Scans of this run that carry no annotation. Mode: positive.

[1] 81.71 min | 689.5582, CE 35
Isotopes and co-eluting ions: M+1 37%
251.2023;7.8 271.0261;16.3 461.7249;14.9 491.3648;7.7 511.6147;8.5 521.4733;13.6 553.1724;12.7 561.3299;13.2 597.3436;11.1 600.8550;16.3 603.4849;8.5 633.4335;17.1 672.7747;100.0 673.5692;65.4

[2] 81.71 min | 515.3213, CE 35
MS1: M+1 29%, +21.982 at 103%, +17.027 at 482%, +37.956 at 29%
292.1323;7.3 303.1462;14.3 353.3666;23.7 371.2094;30.3 405.3030;7.6 411.1729;9.7 437.4059;13.6 452.3090;8.4 461.3527;6.8 466.3952;8.7 473.3286;11.9 479.3561;12.5 487.6704;8.6 497.3530;100.0

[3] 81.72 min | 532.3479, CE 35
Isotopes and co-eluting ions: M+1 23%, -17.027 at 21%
262.2286;21.9 321.7665;5.1 343.2715;5.5 353.2833;20.5 354.2922;100.0 375.1089;4.2 380.0153;5.6 424.2222;4.4 498.1992;27.8 515.1065;25.6 515.9001;82.2

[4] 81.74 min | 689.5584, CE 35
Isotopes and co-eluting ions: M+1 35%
283.0002;5.7 361.3259;6.4 407.3496;6.9 463.5157;4.3 505.8272;5.0 518.5697;5.0 529.7053;7.8 547.4376;7.5 550.4994;6.7 613.3948;5.2 614.4510;10.8 672.4464;100.0 673.4231;63.3 674.0289;4.2

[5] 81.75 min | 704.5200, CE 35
542.2743;10.6 685.5068;100.0 686.4842;23.6

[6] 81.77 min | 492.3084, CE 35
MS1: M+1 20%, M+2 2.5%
337.2752;100.0 474.2401;7.5

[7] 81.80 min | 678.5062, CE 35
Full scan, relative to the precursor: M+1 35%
364.3094;19.3 383.0801;14.1 450.7032;60.6 468.1198;43.8 478.4993;58.3 496.1709;100.0 516.6298;15.8 597.5107;48.3 619.7485;15.8 629.3261;22.0 634.6572;16.4 659.2042;66.7 659.8745;24.8 660.7104;31.0

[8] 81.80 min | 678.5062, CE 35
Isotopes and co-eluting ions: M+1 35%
363.3622;21.1 422.3768;62.2 440.5366;57.0 450.4254;39.9 468.3472;81.6 478.2665;92.1 495.8699;57.0 496.6022;100.0 497.3724;27.9 515.2675;52.8 521.1193;35.3 594.5262;84.0 643.6429;48.4 650.3331;31.6

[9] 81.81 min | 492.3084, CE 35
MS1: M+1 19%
337.2759;100.0 474.2973;8.2

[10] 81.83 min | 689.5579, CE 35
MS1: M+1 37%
612.1180;9.4 671.5184;100.0

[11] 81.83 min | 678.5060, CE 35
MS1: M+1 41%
364.3749;7.0 422.3934;22.1 478.4416;26.3 496.0777;100.0 515.4187;24.9 516.3315;5.3 536.3439;15.9 538.8683;5.4 573.6566;10.1 579.7156;11.8 657.0089;20.7 659.3007;6.8 660.2728;19.3 660.9558;12.3

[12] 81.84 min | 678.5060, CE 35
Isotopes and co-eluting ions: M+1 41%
220.0022;100.0 365.4110;71.2 415.3023;33.4 417.4334;42.4 422.5193;29.4 450.5330;64.3 478.6689;47.2 496.4419;35.3 588.6292;27.2 596.4727;84.6 602.3558;26.3 603.8478;55.0 620.5172;33.2 664.3016;33.1

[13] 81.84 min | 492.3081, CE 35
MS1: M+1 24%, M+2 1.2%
337.2851;100.0 474.3254;6.1

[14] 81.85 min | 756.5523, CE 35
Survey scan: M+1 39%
317.0829;41.9 363.0198;30.8 397.2522;48.8 501.3604;40.5 503.1836;57.3 519.0290;43.5 520.4222;100.0 585.0158;58.7 622.9267;47.9 641.6249;63.7 646.6277;49.4 739.5626;64.8 741.7428;19.2

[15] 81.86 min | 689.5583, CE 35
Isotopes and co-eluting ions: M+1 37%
671.6119;100.0

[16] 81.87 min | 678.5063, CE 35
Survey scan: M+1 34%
236.0121;33.2 365.3876;15.3 422.2481;19.1 464.3082;11.8 468.6644;12.0 496.4832;29.1 511.1467;39.6 515.5496;34.0 516.3332;89.4 516.9834;30.7 560.5545;40.3 593.1975;10.6 634.8356;20.4 660.3076;100.0

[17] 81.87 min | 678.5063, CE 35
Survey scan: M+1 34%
229.8692;26.9 422.2397;53.7 426.3671;39.1 451.3375;54.8 468.4662;93.0 478.4232;100.0 496.3966;50.9 497.3657;35.1 516.5120;57.4 551.4451;53.6 604.7062;44.2 643.6458;45.9 649.5632;28.0 661.5966;35.0

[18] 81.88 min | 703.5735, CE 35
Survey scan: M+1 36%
337.3232;6.6 364.3835;12.1 381.2878;7.4 504.3304;5.3 563.8349;13.9 564.6262;5.2 576.7189;14.5 613.5886;4.7 627.4094;6.5 628.1877;5.2 649.1334;4.4 686.5296;100.0 687.4451;87.1

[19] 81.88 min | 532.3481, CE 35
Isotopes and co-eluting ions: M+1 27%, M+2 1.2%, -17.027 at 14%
243.2168;6.2 335.3163;5.6 353.1601;100.0 405.4449;4.1 469.3252;14.0 479.3766;4.0 497.3852;19.6 514.1535;20.6 515.0184;41.5

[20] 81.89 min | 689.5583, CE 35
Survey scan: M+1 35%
614.8307;5.2 629.4412;4.5 671.5831;100.0

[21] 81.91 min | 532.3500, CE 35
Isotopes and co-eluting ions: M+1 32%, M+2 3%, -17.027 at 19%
243.1874;4.6 261.2252;16.0 335.3469;7.4 353.3103;100.0 405.2517;6.7 469.2666;10.4 470.5261;4.1 497.3868;14.7 513.7018;12.7 514.8490;30.3

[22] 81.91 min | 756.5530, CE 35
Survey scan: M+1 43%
405.3871;42.6 461.5309;40.8 478.7086;39.6 496.4858;92.2 500.4534;51.1 547.4794;58.4 610.2678;55.6 637.1693;75.0 697.6693;41.3 698.5620;66.7 713.3275;52.8 721.4958;100.0 722.8889;53.3 739.8454;78.7

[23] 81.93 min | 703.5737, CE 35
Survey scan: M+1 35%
501.5818;5.0 522.4324;5.0 563.2795;9.8 575.4667;4.2 619.2360;5.1 627.5522;12.6 628.4971;5.8 669.6962;11.0 674.8630;5.2 686.5565;100.0 687.5548;98.1

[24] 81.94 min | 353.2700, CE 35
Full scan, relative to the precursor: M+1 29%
162.9768;4.3 173.1169;4.0 243.2474;29.7 261.1763;100.0 263.2009;8.5 279.2728;6.4 335.2883;38.4

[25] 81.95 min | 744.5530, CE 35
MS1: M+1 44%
603.6517;10.0 604.5695;100.0

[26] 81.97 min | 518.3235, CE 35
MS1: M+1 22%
184.0944;17.3 500.3824;100.0

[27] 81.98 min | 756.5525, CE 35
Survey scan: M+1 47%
262.1452;58.9 496.5811;55.2 515.2792;22.6 558.3019;26.2 565.1197;19.2 614.6009;100.0 615.3810;74.4 622.1790;36.8 629.1284;43.4 670.5754;12.2 697.3862;24.5 712.2759;18.6 726.8262;18.9 738.8030;20.1

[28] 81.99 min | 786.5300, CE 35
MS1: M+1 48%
601.5839;100.0 768.1465;4.5

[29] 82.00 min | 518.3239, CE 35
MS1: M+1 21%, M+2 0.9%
184.0652;17.1 500.3619;100.0

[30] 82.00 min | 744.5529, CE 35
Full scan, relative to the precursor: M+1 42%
603.5923;100.0

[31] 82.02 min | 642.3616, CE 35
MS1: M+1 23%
540.3675;7.6 558.2905;72.0 588.3007;11.3 606.2586;41.4 624.2427;100.0

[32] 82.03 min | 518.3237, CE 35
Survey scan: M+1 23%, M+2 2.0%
183.9763;18.3 500.4653;100.0

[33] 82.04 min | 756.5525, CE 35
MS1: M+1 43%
366.4273;50.4 466.2384;23.9 496.6949;100.0 500.4312;57.1 520.2205;39.7 565.3849;51.1 597.5547;21.2 614.3233;27.8 615.4489;66.1 633.2443;17.9 642.1443;80.7 649.7131;46.6 721.2408;49.0 726.2963;91.7

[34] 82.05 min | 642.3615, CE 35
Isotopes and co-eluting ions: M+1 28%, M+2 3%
540.4496;8.9 558.3934;80.0 588.3031;21.2 606.3004;49.2 624.2437;100.0

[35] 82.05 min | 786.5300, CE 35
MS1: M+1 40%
601.4428;100.0

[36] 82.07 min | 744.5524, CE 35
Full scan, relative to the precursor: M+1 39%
603.6241;100.0

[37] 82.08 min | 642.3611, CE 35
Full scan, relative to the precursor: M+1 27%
540.4445;9.9 558.2497;78.6 588.3674;12.9 606.1895;52.4 624.2457;100.0

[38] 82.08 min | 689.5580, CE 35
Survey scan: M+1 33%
529.4515;4.7 549.7238;8.0 603.5529;10.1 613.3476;4.4 614.5621;9.2 635.4393;5.2 672.5627;100.0 673.6494;32.6 674.4799;6.3 682.2027;6.8

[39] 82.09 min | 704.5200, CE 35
626.5093;8.0 685.5021;100.0 686.5901;20.3

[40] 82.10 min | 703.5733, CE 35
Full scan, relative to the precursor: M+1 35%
364.3298;8.7 626.5081;8.8 685.3929;100.0 686.4179;8.9

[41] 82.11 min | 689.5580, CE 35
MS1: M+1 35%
353.8325;4.2 449.9348;6.8 529.5618;18.3 544.6716;6.1 550.5941;4.7 553.4402;7.4 613.5009;7.7 649.5620;4.3 655.1604;5.9 672.4785;100.0 673.5328;41.7

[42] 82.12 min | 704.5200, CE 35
626.3812;6.1 637.3268;7.0 685.4490;100.0 686.5085;25.0

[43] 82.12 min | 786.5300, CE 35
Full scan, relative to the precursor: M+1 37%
601.5969;100.0

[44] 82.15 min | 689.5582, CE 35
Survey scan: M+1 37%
201.9054;4.0 227.0464;5.5 353.2355;4.4 365.1743;5.3 405.4708;4.3 449.8604;7.7 473.4878;5.3 529.4756;13.6 541.5842;7.1 595.6843;4.7 613.4052;7.1 631.5646;4.3 672.5302;100.0 673.4627;33.5

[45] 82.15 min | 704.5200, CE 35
626.3633;4.4 685.4756;100.0 686.5452;6.4

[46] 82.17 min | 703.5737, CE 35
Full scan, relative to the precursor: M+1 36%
364.3298;7.1 626.4116;12.0 685.4236;100.0 694.5353;4.5

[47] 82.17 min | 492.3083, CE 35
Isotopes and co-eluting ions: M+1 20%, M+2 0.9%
337.2907;100.0 474.2348;6.1

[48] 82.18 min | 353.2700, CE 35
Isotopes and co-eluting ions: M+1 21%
243.2337;38.0 261.2304;100.0 263.2548;8.9 335.2718;41.5

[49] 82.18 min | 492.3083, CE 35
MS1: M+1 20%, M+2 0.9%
183.9912;80.0 337.4026;8.3 338.2717;14.9 339.3981;11.6 475.7691;5.1 476.4206;100.0

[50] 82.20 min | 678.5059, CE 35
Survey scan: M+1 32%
364.2631;12.5 366.2094;31.2 370.3278;16.0 377.4362;16.1 422.3183;100.0 433.7029;26.5 450.2073;68.7 469.1595;27.0 478.4990;97.1 496.3005;44.1 530.2057;27.0 596.5779;21.5 604.8864;15.4 660.4464;64.6

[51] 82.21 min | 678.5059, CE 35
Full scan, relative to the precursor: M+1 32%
327.1155;42.4 422.3626;52.9 455.3745;27.7 467.5121;46.0 478.5423;35.1 496.5311;57.2 514.4061;26.2 537.4568;49.7 541.5093;37.3 579.2161;28.7 622.2938;28.0 660.5722;100.0 661.6586;74.3 669.7751;88.0

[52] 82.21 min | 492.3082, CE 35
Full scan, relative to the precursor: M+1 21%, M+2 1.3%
337.2835;100.0 474.3061;7.0

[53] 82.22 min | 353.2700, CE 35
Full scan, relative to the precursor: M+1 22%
243.1938;34.4 261.2888;100.0 263.2195;12.6 335.3236;32.8

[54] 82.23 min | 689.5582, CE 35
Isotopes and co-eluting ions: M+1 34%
612.4765;8.0 671.5468;100.0

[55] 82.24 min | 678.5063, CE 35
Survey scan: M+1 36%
313.0682;16.7 365.3771;22.7 422.4600;26.4 450.3624;32.3 468.4055;35.7 478.4693;25.2 496.4471;40.8 516.5601;17.5 537.6254;22.6 543.8725;22.3 659.6689;25.7 660.4330;100.0 661.3928;40.8 665.7863;16.4

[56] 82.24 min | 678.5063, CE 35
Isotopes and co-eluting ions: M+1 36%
381.2318;24.0 422.1686;64.6 423.4030;14.1 450.2813;100.0 478.6671;16.0 495.5942;37.9 496.2540;23.1 517.7066;13.8 535.7051;16.5 596.5250;20.6 606.8948;16.9 608.2413;17.5 660.5825;60.1 662.6639;43.7

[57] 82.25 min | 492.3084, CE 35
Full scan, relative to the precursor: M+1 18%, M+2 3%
337.2733;100.0 474.2290;10.6

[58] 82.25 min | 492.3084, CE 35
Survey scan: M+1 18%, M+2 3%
183.9916;79.5 337.3686;4.7 338.2942;13.1 339.3403;6.0 475.8098;4.6 476.4862;100.0

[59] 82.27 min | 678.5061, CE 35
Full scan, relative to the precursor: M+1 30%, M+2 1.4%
372.0129;18.4 393.0972;20.7 393.8681;18.0 403.8120;34.4 422.2325;100.0 450.4675;42.8 493.2859;17.3 494.4500;10.1 495.9060;27.3 496.7259;11.3 537.5727;30.7 547.1226;19.8 566.2024;18.0 661.7322;16.4

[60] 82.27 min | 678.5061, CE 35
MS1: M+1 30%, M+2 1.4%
241.1563;24.0 418.3495;29.4 423.4023;26.8 476.5383;72.1 478.5217;76.5 495.3105;63.2 496.4550;76.9 497.2702;36.5 517.3829;100.0 558.2289;40.8 606.4135;24.0 656.5829;66.5 661.1696;66.6 661.7844;43.9

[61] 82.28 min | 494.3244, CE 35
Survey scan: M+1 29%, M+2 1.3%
183.9883;91.2 338.3225;8.8 339.3725;4.7 476.3853;100.0

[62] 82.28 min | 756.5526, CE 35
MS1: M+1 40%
290.9141;21.3 387.3403;22.1 558.8377;76.6 566.1349;25.3 630.7226;65.8 665.3333;100.0 721.2665;46.7 738.8355;52.6

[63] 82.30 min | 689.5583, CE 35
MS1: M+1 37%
612.3804;5.0 671.5472;100.0

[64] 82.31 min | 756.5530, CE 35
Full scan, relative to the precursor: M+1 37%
200.9993;29.5 476.4634;35.1 494.3198;49.0 515.5701;36.0 518.6115;21.3 520.4932;24.5 521.3625;20.0 525.1677;24.7 573.5243;41.4 616.7299;38.9 623.1685;21.7 690.3214;100.0 711.7137;46.8 739.1865;95.0

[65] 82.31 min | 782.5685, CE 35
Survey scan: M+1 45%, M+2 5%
262.0859;45.4 427.3735;16.7 437.7643;18.8 504.7777;21.7 520.4995;11.7 614.2254;67.9 633.2856;14.8 641.5772;63.2 715.8041;100.0 725.6168;16.7 736.1964;33.2 744.5889;18.8 746.5096;89.1 764.5002;37.9

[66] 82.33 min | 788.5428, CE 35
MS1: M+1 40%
603.4938;100.0

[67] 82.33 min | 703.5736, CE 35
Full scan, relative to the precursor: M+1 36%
279.9392;6.1 337.1560;10.9 498.7825;7.6 521.5335;4.7 533.4558;8.1 564.6486;4.8 577.4944;6.9 595.4326;12.8 613.6927;17.6 659.3713;4.5 686.6583;39.9 687.6264;100.0

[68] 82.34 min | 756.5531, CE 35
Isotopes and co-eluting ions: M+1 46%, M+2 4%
263.1594;20.3 271.0448;23.7 332.3474;62.9 361.2162;28.2 366.3743;30.7 392.1702;43.0 415.4531;30.6 476.4005;54.2 505.4802;23.0 521.5836;23.4 557.2228;26.5 575.2537;42.4 600.3384;23.4 698.7568;100.0

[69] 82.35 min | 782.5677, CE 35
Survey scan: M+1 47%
262.9706;78.5 365.2322;63.5 482.1420;46.7 500.1285;32.1 502.2874;98.7 507.4365;71.2 512.5168;60.4 593.6171;34.3 618.4537;29.6 639.5101;55.2 640.2910;38.8 641.4930;77.6 739.3444;35.8 764.6251;100.0

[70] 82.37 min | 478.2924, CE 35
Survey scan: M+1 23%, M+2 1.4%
337.3823;35.6 460.2463;100.0

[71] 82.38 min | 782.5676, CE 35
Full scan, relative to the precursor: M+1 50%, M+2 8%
364.3100;20.2 442.6662;20.5 443.4048;39.9 502.1127;29.4 519.1639;68.5 522.4732;26.1 589.3473;20.2 596.3779;62.5 601.7528;31.4 634.6321;55.4 641.6685;21.8 689.2050;95.1 717.0126;40.0 764.5436;100.0

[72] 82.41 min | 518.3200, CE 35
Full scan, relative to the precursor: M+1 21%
184.0883;17.4 500.3488;100.0

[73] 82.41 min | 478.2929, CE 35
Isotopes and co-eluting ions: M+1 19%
337.3188;63.7 417.1165;5.4 460.1781;100.0

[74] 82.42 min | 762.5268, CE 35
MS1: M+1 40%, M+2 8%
534.4149;4.4 577.5766;100.0

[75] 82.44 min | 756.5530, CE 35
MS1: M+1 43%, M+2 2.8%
345.3836;26.5 429.8291;56.8 478.5075;100.0 496.4957;39.9 509.6740;17.7 551.4943;24.6 565.3687;57.1 573.6480;65.4 574.5782;36.9 614.6472;88.9 615.7460;28.4 714.4309;43.6 726.5911;18.0 738.6918;72.4

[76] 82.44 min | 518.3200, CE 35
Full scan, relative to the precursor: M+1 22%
184.0866;16.8 500.3834;100.0

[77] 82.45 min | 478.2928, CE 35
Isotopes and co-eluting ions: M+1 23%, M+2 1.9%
337.2979;71.1 460.3075;100.0

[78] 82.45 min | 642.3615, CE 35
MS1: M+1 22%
540.4344;6.1 558.3107;62.6 588.3004;10.9 606.3058;37.3 624.2520;100.0

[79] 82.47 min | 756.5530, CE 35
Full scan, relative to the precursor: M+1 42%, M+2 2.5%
254.0506;23.7 262.1195;34.1 391.7391;22.9 444.9862;21.8 478.7131;28.3 500.3860;100.0 505.7181;33.3 571.6185;16.2 573.6044;37.5 614.5790;66.7 615.7599;33.5 636.3030;34.4 691.9137;58.8 722.4120;17.7

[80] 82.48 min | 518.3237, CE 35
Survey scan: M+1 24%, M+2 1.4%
184.0140;14.9 500.4532;100.0

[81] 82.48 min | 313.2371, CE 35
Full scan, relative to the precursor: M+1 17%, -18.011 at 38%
277.2570;7.3 295.1502;100.0

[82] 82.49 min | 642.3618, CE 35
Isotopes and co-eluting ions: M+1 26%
540.4791;8.1 558.2866;70.4 588.3344;11.6 606.2880;41.7 623.6646;4.9 624.2781;100.0

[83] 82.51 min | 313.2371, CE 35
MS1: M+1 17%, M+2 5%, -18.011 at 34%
277.2060;8.7 295.2160;100.0

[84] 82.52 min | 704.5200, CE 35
626.4399;6.9 685.4499;100.0 686.4543;9.0

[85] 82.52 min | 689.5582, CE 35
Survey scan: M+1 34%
261.2684;18.0 326.3778;8.0 397.4413;9.4 426.9029;12.3 433.1392;12.3 469.2911;8.6 504.0069;7.1 529.5941;22.3 567.4848;25.2 573.4678;9.2 656.3163;21.3 672.6280;80.4 673.6128;100.0 674.2443;10.0

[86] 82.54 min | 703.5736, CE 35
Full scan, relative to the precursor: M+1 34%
364.3541;13.1 541.3121;4.4 626.3411;6.6 685.5446;100.0

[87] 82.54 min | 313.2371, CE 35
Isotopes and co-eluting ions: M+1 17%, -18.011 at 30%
277.1665;7.7 295.2257;100.0

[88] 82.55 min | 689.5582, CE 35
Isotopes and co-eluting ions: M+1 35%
254.2066;4.8 507.3814;10.6 520.2839;7.9 529.6588;14.8 567.2087;4.2 613.3818;8.3 614.1799;5.4 672.5172;100.0 673.6817;58.0

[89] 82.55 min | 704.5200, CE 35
685.5094;100.0 686.5339;26.0

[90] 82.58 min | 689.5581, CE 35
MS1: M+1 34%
305.1339;4.0 529.4388;48.1 550.5240;6.1 561.3792;6.7 655.4813;8.3 672.4642;45.3 673.4698;100.0 674.1111;9.2

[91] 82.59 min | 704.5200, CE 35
364.4364;7.9 685.5385;100.0 686.6512;14.8

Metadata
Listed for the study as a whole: food metagenome, blank sample
Acquired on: LTQ-FT (Thermo Fisher Scientific)
Sample: food: Bread; organism: food metagenome
Study: Untargeted metabolome analysis of foods using LC-MS (1)
